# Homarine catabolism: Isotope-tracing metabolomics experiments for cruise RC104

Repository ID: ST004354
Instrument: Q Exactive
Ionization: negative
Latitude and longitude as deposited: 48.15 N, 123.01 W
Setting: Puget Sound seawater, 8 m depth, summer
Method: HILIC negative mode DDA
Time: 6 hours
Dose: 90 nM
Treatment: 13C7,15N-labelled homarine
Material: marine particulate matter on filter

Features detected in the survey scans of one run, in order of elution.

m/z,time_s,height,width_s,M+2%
81.9519,886,1.5e5,10,-
96.9413,888,9.2e5,10,-
100.9588,888,2.9e5,20,-
61.0009,889,4.4e5,10,-
174.9366,889,2.1e5,13,-
123.6883,889,1.2e5,24,-
106.0398,890,4.3e6,5,-
107.0350,890,1.4e6,5,-
109.0394,890,8.0e5,6,-
83.0238,890,6.7e5,5,-
91.0288,890,4.4e5,7,-
65.0132,890,1.8e5,8,-
150.0662,890,1.3e5,11,-
136.9389,891,2.5e6,41,-
96.9412,891,9.6e5,16,-
152.9166,891,7.0e5,38,-
96.9775,891,5.7e5,8,-
61.0168,891,3.2e5,5,-
98.9630,892,5.1e6,17,-
214.0812,892,2.2e5,30,-
214.0785,892,1.6e5,33,-
141.0004,894,1.3e5,30,-
138.9348,894,1.2e5,36,-
61.9871,896,2.8e6,18,-
98.9654,896,6.8e5,18,-
138.9365,896,4.0e5,40,-
215.0737,896,3.1e5,24,-
214.0812,896,2.0e5,19,-
97.0095,896,1.4e5,8,-
94.9917,897,1.2e5,9,-
96.7128,898,4.7e5,10,-
61.1150,898,4.3e5,15,-
130.0399,904,1.4e5,6,-
154.9646,904,1.4e5,17,-
171.0667,904,1.2e5,6,-
103.9976,905,6.9e5,56,-
145.0509,905,2.3e5,6,-
131.0351,905,1.4e5,4,-
61.0168,906,2.8e5,6,-
61.1152,908,1.5e5,7,-
88.9868,910,1.6e5,18,-
145.0509,912,1.8e5,24,-
214.0810,921,1.3e5,21,-
194.9298,925,1.1e5,90,-
214.0808,939,1.2e5,17,-
61.9870,955,1.0e6,7,-
61.9870,962,1.1e6,17,-
61.0005,963,1.1e5,34,-
214.0806,969,1.2e5,7,-
83.0238,973,5.1e5,37,-
61.9870,978,1.1e6,6,-
61.9870,983,1.0e6,18,-
82.0285,983,1.3e5,40,-
214.0808,984,1.3e5,9,-
116.9273,989,1.4e5,112,-
214.0807,995,1.2e5,20,-
94.9793,1000,8.7e5,16,-
214.0808,1010,1.2e5,10,-
98.9655,1011,1.4e5,91,-
94.9793,1012,8.3e5,9,-
214.0804,1017,1.2e5,31,-
61.9870,1020,9.2e5,8,-
61.9870,1025,9.5e5,8,-
61.9870,1033,1.0e6,16,-
94.9793,1034,8.6e5,73,-
118.9408,1036,3.0e5,5,-
214.0808,1039,1.3e5,29,-
75.9933,1054,2.0e5,156,-
131.0351,1064,1.3e5,28,-
61.9870,1069,9.2e5,26,-
61.9870,1078,9.9e5,14,-
131.0351,1091,1.7e5,22,-
107.0431,1091,1.3e5,31,-
152.9825,1091,1.2e5,410,-
213.0743,1092,3.2e5,42,-
214.0807,1092,2.4e5,14,-
61.0005,1092,2.2e5,11,-
94.9793,1093,8.3e5,9,-
61.1147,1093,1.2e5,6,-
61.9870,1095,1.6e6,10,-
100.9843,1095,7.5e5,5,-
122.9664,1095,3.7e5,7,-
118.9408,1095,3.1e5,5,-
80.0105,1095,1.5e5,6,-
180.9572,1095,1.2e5,6,-
94.9793,1099,8.3e5,5,-
118.0078,1099,1.2e5,386,-
61.0008,1100,1.6e5,18,-
82.0285,1106,2.0e5,11,-
131.0351,1107,1.5e5,9,-
94.9793,1113,8.6e5,24,-
123.0551,1135,1.4e5,103,-
61.9870,1140,9.1e5,39,-
214.0810,1140,1.3e5,16,-
61.0007,1145,1.2e5,9,-
94.9793,1148,8.3e5,72,-
214.0810,1158,1.4e5,21,-
120.9711,1162,1.4e5,470,-
214.0797,1166,1.2e5,19,-
61.9870,1173,8.5e5,10,-
131.0351,1173,1.4e5,17,-
214.0809,1184,1.5e5,27,-
212.0941,1189,1.2e5,17,-
61.0007,1192,1.3e5,26,-
212.0546,1193,1.2e5,40,-
61.9870,1195,9.4e5,29,-
131.0351,1195,1.9e5,17,-
214.0801,1195,1.4e5,26,-
96.9588,1196,3.7e6,5,-
118.9409,1196,9.0e5,6,-
180.9573,1196,2.2e5,5,-
136.9390,1196,1.7e5,5,-
98.9546,1196,1.4e5,8,-
132.0555,1199,4.7e5,38,-
107.0431,1200,1.3e5,43,-
145.0509,1204,3.4e5,33,-
82.0285,1204,2.6e5,30,-
131.0351,1204,1.9e5,15,-
66.0084,1204,1.3e5,17,-
61.9870,1209,8.8e5,10,-
214.0810,1213,1.4e5,24,-
61.9870,1216,7.4e5,8,-
61.0005,1216,1.2e5,12,-
131.0351,1219,1.4e5,12,-
61.9870,1223,7.6e5,7,-
131.0351,1230,1.4e5,19,-
61.9870,1232,7.5e5,6,-
214.0806,1238,1.3e5,10,-
61.9870,1239,7.7e5,10,-
61.0006,1240,1.3e5,24,-
214.0805,1246,1.2e5,9,-
96.9588,1248,1.2e6,5,-
94.9793,1248,8.0e5,32,-
118.9407,1248,1.3e5,4,-
122.9663,1248,1.2e5,4,-
214.0810,1261,1.4e5,20,-
96.9588,1265,2.3e6,5,-
61.9870,1265,1.3e6,23,-
100.9843,1265,8.9e5,5,-
122.9663,1265,5.2e5,8,-
76.9900,1265,2.8e5,334,-
180.9572,1265,2.2e5,5,-
144.9743,1265,1.7e5,5,-
80.0104,1265,1.4e5,7,-
94.9793,1274,8.1e5,7,-
214.0800,1277,1.3e5,12,-
61.9870,1278,8.5e5,30,-
61.1149,1279,1.2e5,11,-
68.0129,1280,3.1e5,49,-
131.0351,1282,1.7e5,42,-
214.0808,1282,1.2e5,17,-
61.0007,1283,1.2e5,5,-
94.9793,1294,8.0e5,22,-
132.0555,1298,5.4e5,18,-
131.0351,1298,2.3e5,21,-
94.9793,1303,7.4e5,13,-
61.9870,1307,6.6e5,5,-
214.0809,1307,1.2e5,22,-
61.9870,1312,6.8e5,5,-
61.9870,1317,7.1e5,16,-
61.0005,1317,1.3e5,16,-
214.0809,1320,1.1e5,19,-
61.9870,1333,7.5e5,16,-
107.0431,1340,1.7e5,140,-
107.0238,1341,2.3e5,103,-
131.0351,1341,2.1e5,51,-
95.0237,1342,2.3e5,146,-
61.0006,1342,1.3e5,12,-
94.9793,1348,7.8e5,38,-
61.9870,1349,7.3e5,12,-
94.9792,1363,7.7e5,34,-
61.9870,1364,7.1e5,5,-
214.0807,1368,1.1e5,7,-
61.9870,1369,7.3e5,16,-
94.9917,1376,1.3e6,459,-
131.0351,1377,2.1e5,22,-
75.9933,1379,2.6e5,328,-
95.0237,1380,3.0e5,27,-
214.0799,1383,1.1e5,33,-
190.9741,1387,1.5e5,403,-
61.0005,1387,1.5e5,13,-
133.9839,1388,1.5e5,422,-
74.9925,1394,2.4e6,514,-
90.9700,1394,1.7e6,515,-
61.9870,1394,6.7e5,14,-
132.9831,1394,6.4e5,212,-
76.9900,1394,3.3e5,62,-
148.9608,1394,2.6e5,422,-
131.0351,1394,2.5e5,17,-
160.0506,1394,1.3e5,22,-
107.0431,1395,2.0e5,46,-
134.9807,1395,1.8e5,303,-
61.1149,1395,1.2e5,20,-
61.0007,1397,1.7e5,7,-
61.1150,1398,1.3e5,5,-
61.0168,1398,1.2e5,9,-
107.0238,1401,6.7e5,23,-
61.0007,1405,1.7e5,3,-
172.9759,1409,1.3e5,381,-
100.0026,1410,1.2e5,23,-
